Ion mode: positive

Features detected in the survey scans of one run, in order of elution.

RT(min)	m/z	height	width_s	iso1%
15.48	674.651	3.8e1	17	-
15.48	584.608	3.0e1	3	-
15.48	471.339	2.8e1	7	-
15.48	514.521	2.7e1	5	-
15.48	667.673	2.3e1	4	-
15.48	659.638	2.3e1	5	-
15.49	593.586	5.1e1	4	-
15.49	507.476	2.5e1	8	-
15.49	659.614	2.3e1	5	-
15.49	682.639	1.6e1	5	-
15.50	532.491	5.0e1	3	-
15.50	570.594	3.1e1	5	-
15.51	589.549	4.3e1	4	-
15.51	623.623	4.2e1	11	-
15.51	482.463	4.0e1	3	-
15.51	569.586	3.8e1	3	-
15.51	647.624	3.5e1	5	-
15.51	700.663	2.9e1	7	-
15.51	687.658	2.5e1	8	-
15.52	630.592	6.1e1	5	-
15.52	572.517	4.2e1	3	-
15.52	649.637	3.1e1	3	-
15.52	103.961	2.4e1	7	-
15.52	541.205	2.1e1	4	-
15.52	494.809	1.9e1	4	-
15.52	742.723	1.8e1	4	-
15.53	638.655	5.0e1	7	-
15.53	591.569	4.8e1	12	-
15.53	142.990	4.1e1	10	-
15.53	611.622	3.7e1	4	-
15.53	704.694	2.8e1	4	-
15.53	313.907	1.7e1	3	-
15.53	306.903	1.5e1	4	-
15.53	607.593	4.8e1	6	-
15.53	651.665	3.6e1	8	-
15.53	690.695	3.6e1	6	-
15.53	117.958	1.9e1	6	-
15.54	577.553	4.8e1	20	-
15.54	621.614	4.7e1	8	-
15.54	658.629	4.5e1	10	-
15.54	690.673	4.2e1	8	-
15.54	484.482	4.2e1	6	-
15.54	544.483	3.3e1	13	55
15.54	101.009	2.9e1	14	-
15.54	447.254	2.7e1	6	-
15.54	468.444	2.1e1	6	-
15.54	100.962	1.5e1	12	-
15.55	610.621	6.8e1	11	-
15.55	579.557	6.3e1	5	-
15.55	614.568	5.0e1	3	-
15.55	558.501	4.2e1	4	-
15.55	518.461	3.6e1	7	-
15.55	617.574	3.5e1	3	-
15.55	509.492	3.0e1	4	-
15.55	530.469	2.6e1	5	-
15.55	102.094	1.3e1	8	-
15.56	141.983	7.0e1	5	-
15.56	165.990	3.0e1	8	-
15.56	188.979	1.5e1	7	-
15.56	766.713	1.3e1	7	-
15.57	529.246	3.8e1	3	-
15.57	631.595	2.6e1	3	-
15.57	504.453	2.6e1	3	50
15.57	454.440	2.0e1	6	-
15.57	682.608	1.8e1	4	-
15.57	399.315	1.4e1	4	-
15.58	586.533	5.9e1	16	-
15.58	664.673	4.7e1	5	-
15.58	561.513	3.9e1	11	-
15.58	514.534	3.0e1	8	-
15.58	677.670	2.5e1	4	-
15.58	497.490	2.5e1	7	-
15.58	716.716	2.2e1	6	-
15.58	453.784	2.2e1	4	-
15.58	528.232	1.4e1	7	-
15.58	662.659	6.5e1	4	59
15.58	614.558	5.4e1	6	-
15.58	658.615	5.2e1	4	-
15.58	243.884	3.8e1	3	-
15.58	728.710	2.0e1	4	-
15.58	685.622	1.6e1	3	-
15.58	476.431	1.2e1	4	-
15.59	648.640	7.1e1	9	-
15.59	607.597	5.1e1	4	-
15.59	494.467	4.6e1	5	-
15.59	535.505	4.2e1	11	-
15.59	584.590	3.9e1	2	-
15.59	635.635	3.7e1	6	-
15.59	452.419	3.0e1	4	-
15.59	653.660	2.5e1	3	-
15.60	648.628	6.4e1	5	-
15.60	635.620	4.2e1	6	-
15.60	647.619	3.9e1	5	-
15.60	626.541	2.1e1	4	-
15.60	114.016	1.6e1	20	-
15.61	506.474	5.3e1	8	-
15.61	542.562	3.7e1	8	41
15.61	470.473	3.5e1	4	-
15.61	527.237	3.4e1	4	-
15.61	103.959	2.9e1	8	-
